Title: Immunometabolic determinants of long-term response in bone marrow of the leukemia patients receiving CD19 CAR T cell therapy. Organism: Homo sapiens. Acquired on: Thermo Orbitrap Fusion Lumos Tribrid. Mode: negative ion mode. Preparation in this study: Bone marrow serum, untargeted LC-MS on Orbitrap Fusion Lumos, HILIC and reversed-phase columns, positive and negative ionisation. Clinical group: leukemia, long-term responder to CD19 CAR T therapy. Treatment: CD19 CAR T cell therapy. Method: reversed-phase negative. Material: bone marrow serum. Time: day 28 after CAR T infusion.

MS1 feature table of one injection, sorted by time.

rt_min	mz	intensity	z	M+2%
5.11	196.9413	1.1e6	-	-
5.11	199.9364	6.5e5	-	-
5.11	196.9573	2.0e5	-	-
5.12	248.9189	7.8e5	-	-
5.12	188.9077	6.5e5	-	-
5.12	197.8082	5.2e5	-	-
5.12	205.8398	5.2e5	-	-
5.12	207.8368	4.7e5	-	-
5.12	190.9047	2.5e5	-	-
5.12	199.8050	2.4e5	-	-
5.12	160.9128	1.8e5	-	-
5.14	121.0445	3.0e5	-	-
5.14	334.9116	2.8e5	-	-
5.17	293.1146	3.8e5	1	-
5.17	121.0444	2.9e5	-	-
5.21	451.1478	1.7e5	-	-
5.22	769.7873	2.1e5	2	-
5.28	611.1381	1.5e5	-	-
5.30	309.1096	4.5e5	1	-
5.32	627.1331	1.6e5	-	-
5.34	221.8426	2.0e5	-	-
5.35	170.8710	1.6e5	-	-
5.41	428.0777	1.9e5	-	-
5.43	245.1145	3.2e5	-	-
5.43	227.1040	2.9e5	-	-
5.44	121.0445	3.1e5	-	-
5.45	184.0617	9.9e5	1	-
5.45	224.0543	3.8e5	-	-
5.45	263.9995	1.7e5	-	-
5.47	225.8975	3.7e5	-	-
5.47	256.9553	3.1e5	-	-
5.48	194.0460	3.1e5	-	-
5.50	162.8392	5.3e5	-	-
5.51	193.0177	2.0e5	-	-
5.52	225.0882	2.1e5	-	-
5.52	170.8334	2.0e5	-	-
5.54	627.2394	1.7e5	1	-
5.55	229.8744	1.9e5	-	-
5.55	218.1034	3.0e5	-	-
5.57	382.1007	2.1e5	-	-
5.64	160.8422	5.6e5	-	-
5.64	513.1953	4.9e5	-	-
5.64	257.8193	3.7e5	-	-
5.64	451.1477	2.9e5	-	-
5.64	164.8362	1.8e5	-	-
5.65	255.8223	3.7e5	-	-
5.65	219.8456	3.1e5	-	-
5.70	693.8020	2.7e5	2	-
5.72	216.9810	1.9e5	-	-
5.72	241.9207	1.6e5	-	-
5.73	224.9885	1.0e6	-	-
5.73	185.0432	9.0e5	1	-
5.73	298.9890	3.5e5	-	-
5.73	261.9781	3.1e5	-	-
5.73	247.0137	2.9e5	-	-
5.73	257.1009	2.3e5	-	-
5.73	175.0143	2.2e5	-	-
5.73	325.0411	1.8e5	-	-
5.73	199.9782	1.6e5	-	-
5.73	302.9660	1.5e5	-	-
5.75	149.0277	2.0e5	-	-
5.75	346.9921	1.7e5	-	-
5.75	383.0728	1.7e5	-	-
5.75	411.0679	1.7e5	-	-
5.75	343.1276	1.6e5	-	-
5.76	501.6324	1.0e6	2	-
5.76	145.0506	1.0e6	1	-
5.76	261.0410	1.0e6	1	32
5.76	655.2267	7.6e5	-	-
5.76	142.0661	6.1e5	-	-
5.76	333.0405	5.9e5	1	-
5.76	331.0217	5.7e5	1	7
5.76	964.3258	5.5e5	1	17
5.76	349.0126	5.1e5	1	22
5.76	348.0050	5.0e5	-	-
5.76	583.0927	4.9e5	1	-
5.76	329.0262	4.8e5	1	-
5.76	355.0254	4.6e5	-	-
5.76	489.1064	4.6e5	-	-
5.76	552.0947	4.6e5	1	-
5.76	491.1248	4.5e5	1	-
5.76	710.1794	4.5e5	-	-
5.76	356.0248	4.1e5	-	-
5.76	231.0873	4.1e5	1	-
5.76	497.1419	4.0e5	1	-
5.76	225.0645	4.0e5	-	-
5.76	507.0961	3.8e5	-	-
5.76	506.0888	3.7e5	-	-
5.76	603.6781	3.6e5	2	-
5.76	492.6504	3.2e5	-	-
5.76	741.1775	3.1e5	1	-
5.76	614.6686	2.9e5	2	-
5.76	514.1095	2.8e5	-	-
5.76	513.1098	2.7e5	-	-
5.76	469.0998	2.5e5	-	-
5.76	394.0104	2.4e5	1	-
5.76	487.1125	2.4e5	-	-
5.76	204.0799	2.3e5	-	-
5.76	565.0875	2.3e5	-	-
5.76	497.0681	2.2e5	-	-
5.76	523.1413	2.1e5	-	-
5.76	505.0765	2.0e5	-	-
5.76	317.0631	1.9e5	1	-
5.76	311.0154	1.9e5	-	-
5.76	599.1698	1.9e5	-	-
5.76	159.0927	1.8e5	-	-
5.76	445.1282	1.7e5	-	-
5.76	501.1347	1.5e5	-	-
5.77	425.0086	4.4e5	1	-
5.77	121.0444	3.6e5	-	-
5.77	339.0574	3.4e5	1	-
5.78	152.1168	9.5e5	1	-
5.79	176.0387	2.0e5	-	-
5.82	202.9133	3.7e5	-	-
5.82	278.8741	2.4e5	-	-
5.82	144.0667	1.7e5	-	-
5.83	315.8641	2.9e5	-	-
5.84	220.9240	1.6e5	-	-
5.84	261.0880	9.5e5	1	-
5.84	301.0808	4.8e5	-	-
5.84	341.0260	1.8e5	-	-
5.85	331.0608	1.8e5	-	-
5.87	426.1048	2.8e5	-	-
5.88	249.0381	3.3e5	-	-
5.88	324.0571	2.6e5	-	-
5.88	135.0452	2.4e5	-	-
5.88	288.9835	2.0e5	-	-
5.88	163.0401	1.9e5	-	-
5.88	315.0414	1.6e5	-	-
5.90	186.0772	1.1e6	1	-
5.91	164.8362	1.9e5	-	-
5.92	248.9189	6.0e5	-	-
5.92	355.0720	5.6e5	-	-
5.92	162.8392	5.3e5	-	-
5.92	160.8421	5.2e5	-	-
5.94	328.8946	1.9e5	-	-
5.95	197.8081	4.0e5	-	-
5.95	195.8111	3.0e5	-	-
5.95	465.1632	2.8e5	-	-
5.95	199.8050	1.8e5	-	-
5.98	207.8368	3.4e5	-	-
5.99	178.9779	4.2e5	-	-
5.99	291.1088	3.9e5	-	-
6.00	753.3944	2.4e5	1	11
6.00	222.0772	2.3e5	-	-
6.00	941.9280	2.3e5	2	-
6.01	465.1630	4.6e5	-	-
6.02	259.1299	1.2e6	1	-
6.02	281.1118	2.0e5	-	-
6.03	369.0827	7.2e5	1	-
6.03	124.1219	1.9e5	-	-
6.04	334.9115	2.6e5	-	-
6.04	277.0863	1.7e5	-	-
6.05	925.4515	2.3e5	1	-
6.07	158.0824	3.7e5	-	-
6.07	190.0544	1.7e5	-	-
6.10	822.2922	2.1e5	1	-
6.10	338.0885	2.1e5	-	-
6.12	470.0878	4.2e5	1	-
6.14	142.0663	3.1e5	-	-
6.14	186.0561	2.2e5	-	-
6.15	293.1145	8.4e5	-	-
6.15	1038.0400	2.0e5	2	-
6.16	215.8685	3.5e5	-	-
6.16	298.0869	2.9e5	-	-
6.16	254.0606	2.9e5	-	-
6.16	328.1516	2.8e5	-	-
6.16	156.0125	1.7e5	-	-
6.17	648.3008	1.7e5	-	-
6.18	205.8397	3.6e5	-	-
6.20	310.0515	4.0e5	2	-
6.20	621.1105	3.6e5	1	-
6.22	612.3006	8.3e5	1	-
6.23	371.0984	2.9e5	-	-
6.24	534.2574	4.0e5	1	-
6.25	296.0712	2.2e5	-	-
6.25	1427.7548	2.0e5	2	-
6.25	245.1031	1.6e5	-	-
6.27	406.1424	2.1e5	-	-
6.29	1075.5179	3.3e5	1	-
6.29	973.9912	1.6e5	2	-
6.29	170.8709	1.6e5	-	-
6.31	623.7593	2.8e5	2	-
6.31	330.0291	2.0e5	-	-
6.32	1204.5600	1.2e6	1	23
6.32	632.7412	7.0e5	2	-
6.32	628.2333	3.7e5	2	-
6.32	620.7519	1.9e5	2	-
6.33	172.9914	9.8e5	1	-
6.33	684.7949	4.6e5	2	-
6.33	520.2390	2.3e5	-	-
6.33	704.7680	1.7e5	2	-
6.34	165.0194	7.4e5	1	-
6.34	1040.4784	3.3e5	1	-
6.34	777.8267	3.2e5	2	-
6.34	539.7085	1.6e5	-	-
6.36	171.0122	6.6e5	1	-
6.36	159.0663	4.9e5	1	-
6.38	197.0432	8.9e5	1	-
6.38	282.9938	6.9e5	1	9
6.38	178.0510	4.5e5	-	-
6.38	259.0135	2.9e5	-	-
6.38	281.1006	2.2e5	-	-
6.38	187.0144	2.0e5	-	-
6.38	274.9859	1.6e5	-	-
6.39	319.9838	4.0e5	-	-
6.39	1112.4947	1.9e5	2	-
6.40	762.2811	1.2e6	2	-
6.40	757.7730	8.3e5	2	-
6.40	206.9727	7.2e5	-	-
6.40	753.2986	5.9e5	2	-
6.40	750.2914	4.0e5	2	-
6.40	256.9552	3.7e5	-	-
6.40	773.2721	3.2e5	2	-
6.40	768.7638	2.8e5	2	-
6.40	761.2831	2.7e5	2	-
6.40	424.0943	2.2e5	1	-
6.40	781.2788	1.7e5	-	-
6.41	227.8945	1.6e5	-	-
6.41	178.2978	1.5e5	-	-
6.43	331.0914	6.1e5	-	-
6.43	145.0619	5.6e5	-	-
6.43	303.0183	1.6e5	-	-
6.44	197.8081	3.1e5	-	-
6.44	195.8110	2.4e5	-	-
6.44	417.0424	2.0e5	-	-
6.45	170.0823	6.6e5	-	-
6.45	910.4457	2.8e5	2	-
6.45	238.0698	2.4e5	-	-
6.45	324.0206	2.1e5	-	-
6.45	895.9406	1.9e5	2	-
6.46	949.3917	2.8e5	1	-
6.47	217.8656	2.4e5	-	-
6.48	145.9309	8.0e5	-	-
6.48	225.8974	4.2e5	-	-
6.48	678.2934	3.6e5	2	-
6.49	207.9311	7.5e5	-	-
6.49	763.3274	3.0e5	-	-
6.50	833.2754	5.4e5	2	-
6.50	837.7834	4.7e5	2	-
6.50	828.8008	4.2e5	2	-
6.50	848.7743	2.7e5	1	-
6.50	825.7936	2.1e5	-	-
6.50	844.2660	2.0e5	2	-
6.50	836.7846	1.6e5	-	-
6.50	211.0183	1.5e5	-	-
6.51	352.8538	2.1e5	-	-
6.52	1258.6216	3.4e5	2	-
6.52	178.2969	2.9e5	-	-
6.54	259.1187	6.6e5	-	-
6.54	444.0723	5.1e5	-	-
6.54	782.2911	4.1e5	2	-
6.54	835.3484	3.4e5	-	-
6.54	400.0964	3.2e5	-	-
6.54	441.2359	1.6e5	-	-
6.55	637.1055	2.9e5	1	-
6.55	345.1433	1.7e5	-	-
6.56	496.0647	4.7e5	-	-
6.57	649.2848	5.3e5	1	-
6.57	1075.0252	1.9e5	2	-
6.58	121.0295	2.9e5	-	-
6.58	768.8214	2.9e5	2	-
6.58	273.0074	8.9e5	1	-
6.58	215.0924	4.8e5	1	-
6.58	625.2999	4.4e5	1	9
6.58	275.0231	2.5e5	-	-
6.58	376.1515	1.7e5	-	-
6.60	555.1939	4.1e5	2	-
6.60	575.1671	3.7e5	2	-
6.60	1111.3951	2.8e5	1	-
6.61	282.9938	1.1e6	1	8
6.61	281.1006	1.1e6	1	-
6.61	319.9837	6.8e5	1	-
6.61	187.0144	3.2e5	-	-
6.61	236.9885	2.4e5	-	-
6.61	273.9782	2.3e5	-	-
6.61	265.0307	2.0e5	-	-
6.61	349.9086	1.7e5	-	-
6.61	367.0514	1.7e5	-	-
6.61	343.0712	1.7e5	-	-
6.62	198.0231	8.7e5	-	-
6.62	424.0437	7.1e5	-	-
6.62	373.0460	5.5e5	-	-
6.62	259.0136	5.0e5	-	-
6.62	462.0958	3.6e5	-	-
6.62	346.0270	3.1e5	-	-
6.62	274.9859	2.3e5	-	-
6.63	259.1186	8.4e5	-	-
6.63	523.0601	5.0e5	-	-
6.63	378.0377	3.2e5	-	-
6.63	500.9786	2.4e5	-	-
6.63	463.9889	2.1e5	-	-
6.64	219.8455	4.7e5	-	-
6.65	162.9825	2.5e5	-	-
6.65	527.6922	2.5e5	2	-
6.66	279.9896	2.3e5	-	-
6.67	379.1275	9.2e5	1	-
6.67	419.0734	3.8e5	-	-
6.67	456.0631	3.5e5	-	-
6.67	827.3220	3.4e5	-	-
6.67	463.2202	2.0e5	-	-
6.67	369.0987	1.7e5	-	-
6.68	270.0441	5.9e5	-	-
6.68	260.0153	3.3e5	-	-
6.69	688.7855	5.4e5	2	-
6.69	606.7444	2.7e5	2	-
6.69	919.4167	2.6e5	1	-
6.69	1192.5130	2.0e5	-	-
6.69	158.0823	1.9e5	-	-
6.70	186.1136	5.0e5	-	-
6.70	534.7169	2.8e5	-	-
6.70	713.2795	1.7e5	-	-
6.70	552.2371	6.8e5	2	-
6.70	1105.4805	2.0e5	-	-
6.70	590.3680	1.7e5	-	-
6.71	444.0723	6.1e5	1	-
6.71	201.1132	1.6e5	-	-
6.73	280.9929	5.0e5	-	-
6.73	282.9912	4.8e5	-	-
6.73	563.2109	2.6e5	-	-
6.73	247.1187	2.3e5	-	-
6.73	942.3483	1.6e5	-	-
6.73	151.0401	1.6e5	-	-
6.73	209.0455	7.6e5	-	-
6.74	664.2580	1.2e6	2	-
6.74	131.0714	5.6e5	-	-
6.74	255.8222	5.4e5	-	-
6.74	350.1511	4.0e5	-	-
6.74	679.7228	3.2e5	2	-
6.75	345.1556	4.0e5	-	-
6.75	285.9085	1.9e5	1	-
6.75	684.2311	1.8e5	-	-
6.75	135.9021	1.7e5	-	-
6.77	217.1081	2.4e5	-	-
6.77	563.7033	1.6e5	2	-
6.78	1194.5741	4.7e5	2	-
6.78	178.2969	2.2e5	-	-
6.79	275.1035	1.5e5	-	-
6.80	969.3597	1.2e6	1	16
6.80	470.0878	7.1e5	1	-
6.80	484.1764	4.2e5	2	-
6.80	456.2009	2.3e5	1	-
6.80	991.3413	1.6e5	-	-
6.82	613.2379	3.7e5	2	-
6.82	172.0980	3.7e5	-	-
6.82	392.1830	2.2e5	-	-
6.83	740.2905	1.1e6	1	-
6.85	101.9411	1.9e5	-	-
6.86	221.8425	3.2e5	-	-
6.86	283.0822	3.1e5	-	-
6.86	195.0640	2.1e5	-	-
6.86	626.2476	2.6e5	-	-
6.86	125.8732	1.8e5	-	-
6.87	170.8333	2.0e5	-	-
6.88	781.3507	3.4e5	1	-
6.88	193.0700	2.6e5	-	-
6.88	192.0667	2.2e5	-	-
6.89	855.3172	1.1e6	1	-
6.89	728.7689	8.4e5	2	-
6.89	257.8192	5.5e5	-	-
6.89	259.8161	1.9e5	-	-
6.89	287.1501	1.7e5	-	-
6.91	497.2046	2.4e5	-	-
6.91	534.2029	1.9e5	-	-
6.92	379.1610	4.1e5	-	-
6.94	391.1247	2.6e5	1	-
6.94	255.1139	1.8e5	-	-
6.95	212.0023	3.1e5	-	-
6.97	229.8743	2.6e5	-	-
6.97	265.8509	2.0e5	-	-
6.97	599.2520	1.5e5	-	-
6.98	134.8947	1.8e5	-	-
6.99	679.7803	4.4e5	2	-
6.99	206.0822	5.6e5	-	-
6.99	207.0856	5.5e5	-	-
6.99	273.0979	2.2e5	-	-
7.01	273.1244	4.6e5	-	-
7.01	268.0397	1.9e5	-	-
7.02	347.9967	2.6e5	-	-
7.03	687.7097	1.2e6	2	-
7.03	153.0194	9.5e5	1	-
7.03	692.2176	9.2e5	2	-
7.03	683.2356	8.9e5	2	-
7.03	130.9925	6.6e5	-	-
7.03	680.2279	6.2e5	2	-
7.03	211.0975	6.0e5	-	-
7.03	217.1081	4.5e5	-	-
7.03	158.9786	4.2e5	-	-
7.03	699.2025	4.2e5	-	-
7.03	703.2086	3.6e5	2	-
7.03	691.2190	2.9e5	2	-
7.03	1345.4934	2.6e5	-	-
7.03	698.7009	2.5e5	-	-
7.03	144.9235	2.3e5	-	-
7.03	164.9273	2.3e5	-	-
7.03	695.1771	2.2e5	1	-
7.03	209.9268	1.9e5	-	-
7.03	185.0819	1.8e5	-	-
7.04	277.0693	3.4e5	-	-
7.04	1188.0955	2.4e5	-	-
